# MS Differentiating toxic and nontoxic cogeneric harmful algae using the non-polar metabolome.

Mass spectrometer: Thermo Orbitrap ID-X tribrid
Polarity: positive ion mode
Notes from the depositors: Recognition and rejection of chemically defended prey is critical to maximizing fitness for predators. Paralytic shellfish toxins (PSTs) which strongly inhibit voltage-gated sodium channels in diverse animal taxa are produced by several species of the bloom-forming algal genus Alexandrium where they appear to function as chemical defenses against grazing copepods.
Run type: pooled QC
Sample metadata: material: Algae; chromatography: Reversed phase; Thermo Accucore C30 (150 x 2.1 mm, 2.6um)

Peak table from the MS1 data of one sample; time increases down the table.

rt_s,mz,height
290,1349.943,6.5e5
291,479.494,4.4e6
291,637.480,3.7e6
291,707.492,3.3e6
291,747.662,2.8e6
291,1141.940,2.1e6
291,722.527,1.5e6
291,615.499,1.2e6
291,1273.912,1.1e6
291,1102.850,5.9e5
291,685.436,4.3e6
291,1294.972,2.3e6
291,1398.990,2.1e6
291,1347.882,1.3e6
291,721.507,1.1e6
291,792.606,9.7e5
291,173.448,8.8e5
291,791.549,7.2e5
291,1252.975,6.8e5
291,840.587,5.6e5
292,1299.927,1.9e6
293,808.630,2.5e6
294,758.572,4.1e6
294,813.585,5.7e5
294,786.603,8.2e5
294,763.527,7.4e5
295,560.467,1.2e6
295,732.557,1.2e6
296,588.499,2.5e6
296,1030.771,8.3e5
296,565.423,6.6e5
297,964.666,1.1e6
297,644.525,8.5e5
297,969.621,5.8e5
297,870.682,4.3e6
297,1054.771,1.1e6
297,992.697,7.4e5
297,416.373,6.0e5
298,582.509,3.9e6
298,984.692,9.3e5
298,1012.724,8.7e5
298,1068.786,7.9e5
298,960.692,6.4e5
298,1151.940,5.8e5
298,587.465,2.5e6
298,988.724,5.6e5
299,436.342,1.5e6
299,786.609,7.4e5
299,804.575,3.1e6
299,993.701,5.5e5
300,479.493,2.5e6
300,806.591,2.3e6
300,661.480,2.3e6
300,566.598,1.7e6
300,580.614,1.0e6
300,747.661,7.5e5
301,770.651,2.9e6
301,687.496,2.4e6
301,710.572,1.7e6
301,684.556,1.4e6
303,492.405,7.3e5
303,478.389,1.4e6
303,982.257,9.9e5
304,685.560,5.9e5
304,692.619,1.3e6
304,650.572,7.3e5
305,660.556,1.8e6
305,1251.971,1.0e6
305,589.502,1.0e6
305,615.498,9.3e5
305,287.201,9.1e5
306,630.546,1.4e6
306,706.635,8.8e5
306,696.650,6.2e5
306,994.713,5.9e5
308,1174.357,3.8e6
308,1173.337,2.1e6
308,936.692,8.3e5
308,620.682,6.9e5
308,663.496,1.2e6
308,964.724,7.3e5
309,658.541,4.6e6
309,1006.771,1.0e6
309,1020.786,6.6e5
309,735.661,1.1e6
310,703.602,1.2e6
310,717.618,1.1e6
311,661.555,8.1e5
311,784.588,2.3e6
311,761.677,1.7e6
311,616.497,1.3e6
311,606.546,9.9e5
311,812.619,7.5e5
311,789.543,7.0e5
312,693.578,6.4e5
313,1014.739,1.3e6
313,1070.802,1.2e6
313,1056.786,1.9e6
313,741.575,1.2e6
313,652.599,5.9e5
313,629.523,5.6e5
314,655.539,1.3e6
314,582.593,1.1e6
314,678.614,9.4e5
315,537.535,3.4e6
315,624.640,2.0e6
315,986.708,1.9e6
315,638.656,1.6e6
315,928.664,1.6e6
315,607.541,8.3e5
315,1068.669,7.6e5
315,538.483,7.2e5
315,1080.786,6.0e5
315,590.514,3.1e6
315,1010.708,1.3e6
315,794.591,1.0e6
315,681.468,7.1e5
315,521.456,6.6e5
315,567.438,6.3e5
316,636.556,4.0e6
316,562.483,3.4e6
316,335.258,1.3e6
316,313.274,9.8e5
316,977.600,9.2e5
316,1199.016,8.0e5
316,239.179,7.9e5
316,864.635,7.3e5
316,646.577,7.1e5
317,573.488,4.1e6
317,633.557,3.2e6
317,257.190,1.1e6
317,629.454,9.9e5
317,624.556,9.6e5
317,578.514,8.7e5
317,290.220,8.3e5
317,522.597,5.6e5
317,792.575,2.5e6
317,799.605,1.1e6
317,966.682,9.4e5
317,1500.029,9.1e5
317,1012.659,6.9e5
317,1815.212,6.3e5
318,1522.011,2.3e6
318,1545.087,7.8e5
319,1818.067,2.0e6
319,659.572,1.6e6
319,532.439,8.2e5
319,1229.987,7.1e5
319,931.519,4.4e6
319,912.539,3.8e6
319,1088.834,1.6e6
319,954.596,1.4e6
319,639.496,1.2e6
319,894.528,7.6e5
319,982.627,6.5e5
319,1548.026,6.1e5
319,1727.121,5.8e5
320,950.687,7.8e5
321,1572.026,7.3e5
321,765.543,5.6e5
322,760.588,4.6e6
322,632.561,1.7e6
322,613.624,1.0e6
323,564.535,8.6e5
323,646.577,6.8e5
323,289.216,4.2e6
323,948.671,9.7e5
323,952.724,6.6e5
323,735.661,6.4e5
323,685.551,6.3e5
324,679.470,1.3e6
324,962.708,6.5e5
324,623.503,4.2e6
324,1299.047,2.6e6
324,1566.039,1.3e6
324,992.697,1.1e6
324,924.693,1.0e6
324,1027.656,8.5e5
324,311.237,8.5e5
324,702.547,8.3e5
324,1011.289,6.6e5
324,1010.289,6.2e5
325,907.522,2.6e6
325,1012.637,1.4e6
325,385.274,1.1e6
325,860.661,6.4e5
325,924.525,3.9e6
325,632.525,1.5e6
326,928.533,2.6e6
326,1026.653,1.1e6
326,782.593,1.1e6
326,800.625,6.5e5
326,866.651,5.6e5
327,947.514,6.2e5
327,779.565,1.5e6
327,693.614,1.1e6
327,1325.063,8.1e5
327,868.535,8.0e5
328,1330.018,3.7e6
328,649.519,1.7e6
328,923.553,1.5e6
328,1326.066,1.1e6
328,968.697,7.5e5
328,783.597,5.8e5
328,1592.055,5.8e5
328,667.530,3.5e6
328,339.289,2.3e6
328,1356.034,2.2e6
328,452.483,1.9e6
328,1010.658,5.5e5
328,1351.078,5.5e5
329,886.677,1.7e6
329,705.486,1.1e6
329,711.567,6.9e5
329,757.499,7.8e5
330,918.682,9.8e5
330,719.630,9.1e5
330,1012.724,2.2e6
330,1082.802,2.2e6
330,956.755,1.6e6
330,1040.755,1.1e6
330,1096.818,1.1e6
330,914.708,9.7e5
330,970.771,6.2e5
331,593.456,3.9e6
331,838.634,3.6e6
331,815.559,3.3e6
331,478.389,1.5e6
331,638.514,1.2e6
331,910.677,1.0e6
331,980.755,9.4e5
331,492.405,8.7e5
331,792.575,8.6e5
331,615.438,8.0e5
331,938.708,7.9e5
332,994.771,7.0e5
334,616.530,6.3e5
334,818.591,4.4e6
335,436.342,1.4e6
335,733.609,1.0e6
335,922.291,5.8e5
335,536.613,1.3e6
335,413.266,6.8e5
336,563.465,4.3e6
336,1103.940,3.6e6
337,558.509,1.8e6
337,523.472,6.3e5
338,583.633,1.1e6
339,1129.956,2.6e6
340,549.488,1.9e6
340,588.499,5.8e5
340,315.232,7.8e5
340,1151.016,7.4e5
340,1069.982,6.5e5
341,1056.276,1.2e6
341,994.713,8.4e5
341,920.697,8.0e5
341,503.491,7.0e5
341,1042.792,6.9e5
341,1048.000,6.5e5
342,715.527,1.7e6
342,832.606,1.7e6
342,526.567,1.6e6
342,962.011,1.4e6
342,1064.706,8.3e5
342,738.603,7.3e5
342,673.588,5.9e5
342,871.786,5.7e5
343,634.541,4.1e6
343,507.525,2.5e6
343,639.496,1.2e6
343,594.630,1.1e6
343,608.645,8.2e5
343,1248.376,3.6e6
343,1225.300,6.1e5
344,849.517,2.7e6
344,988.724,2.5e6
344,1058.802,2.5e6
344,665.512,2.2e6
344,1072.818,1.6e6
344,755.591,1.5e6
344,1247.356,1.3e6
344,1016.755,1.2e6
344,778.667,1.1e6
344,1420.049,8.4e5
344,688.588,7.5e5
344,820.714,6.9e5
344,643.530,5.7e5
345,733.609,2.7e6
345,907.522,4.7e6
345,766.577,3.2e6
345,924.729,1.8e6
345,936.622,7.1e5
345,982.771,6.3e5
345,970.713,5.9e5
346,1040.669,4.5e6
346,938.541,4.2e6
346,961.530,2.4e6
346,1878.088,1.0e6
347,707.594,6.3e5
348,1038.739,4.4e6
348,686.572,2.3e6
348,794.608,5.8e5
348,1108.817,4.7e6
348,1122.833,3.2e6
348,1066.770,3.0e6
349,1043.695,1.0e6
349,566.551,1.1e6
349,1028.658,6.1e5
350,644.561,4.5e6
350,649.517,2.1e6
351,672.593,2.1e6
351,762.217,9.8e5
351,786.253,1.1e6
352,785.233,1.2e6
352,540.499,7.7e5
352,545.454,6.7e5
352,614.514,6.7e5
352,638.572,5.8e5
352,615.496,3.6e6
352,568.530,2.1e6
352,523.472,1.5e6
352,984.606,1.2e6
352,1208.003,1.1e6
352,575.503,9.0e5
352,1028.659,6.2e5
356,636.556,1.2e6
356,1084.307,7.0e5
357,1083.287,9.4e5
358,762.603,9.1e5
359,972.786,1.5e6
359,958.771,2.3e6
359,916.724,1.4e6
359,888.693,1.3e6
359,893.648,6.4e5
361,660.556,1.0e6
362,351.253,6.0e5
362,1056.276,2.2e6
362,629.550,1.2e6
362,951.584,6.1e5
362,1085.308,6.0e5
363,1084.838,1.1e6
365,1022.802,3.5e6
365,966.739,3.1e6
365,943.663,1.3e6
365,982.771,7.6e5
365,642.546,6.7e5
365,938.708,3.4e6
365,614.514,7.8e5
367,610.541,8.4e5
368,1280.075,9.4e5
369,590.548,6.9e5
369,892.666,6.5e5
370,832.606,1.1e6
370,918.682,1.1e6
371,1068.700,4.9e6
371,565.567,4.1e6
371,966.572,2.9e6
371,666.687,2.8e6
371,652.672,2.8e6
371,610.625,1.4e6
371,946.713,8.0e5
371,1404.913,6.6e5
371,820.606,6.4e5
372,636.556,1.2e6
372,907.522,9.4e5
372,989.561,1.2e6
372,1046.744,7.4e5
372,957.679,6.1e5
373,952.724,8.7e5
373,980.755,8.2e5
373,760.609,7.1e5
373,844.703,5.8e5
373,830.687,8.0e5
374,910.713,1.7e6
375,1322.395,2.1e6
375,1321.375,1.1e6
377,1060.817,9.2e5
377,1066.722,7.4e5
377,990.739,8.6e5
377,1074.833,8.5e5
378,714.603,7.8e5
378,925.488,2.2e6
378,1030.603,8.4e5
379,691.527,2.7e6
379,984.786,2.6e6
379,959.493,1.7e6
379,712.588,1.5e6
379,942.739,1.4e6
379,810.625,1.2e6
379,894.718,8.2e5
379,838.656,7.5e5
379,965.481,7.4e5
379,948.729,5.9e5
380,908.755,3.2e6
380,922.771,2.1e6
380,714.603,1.9e6
380,838.677,1.9e6
380,914.708,1.9e6
380,866.708,1.5e6
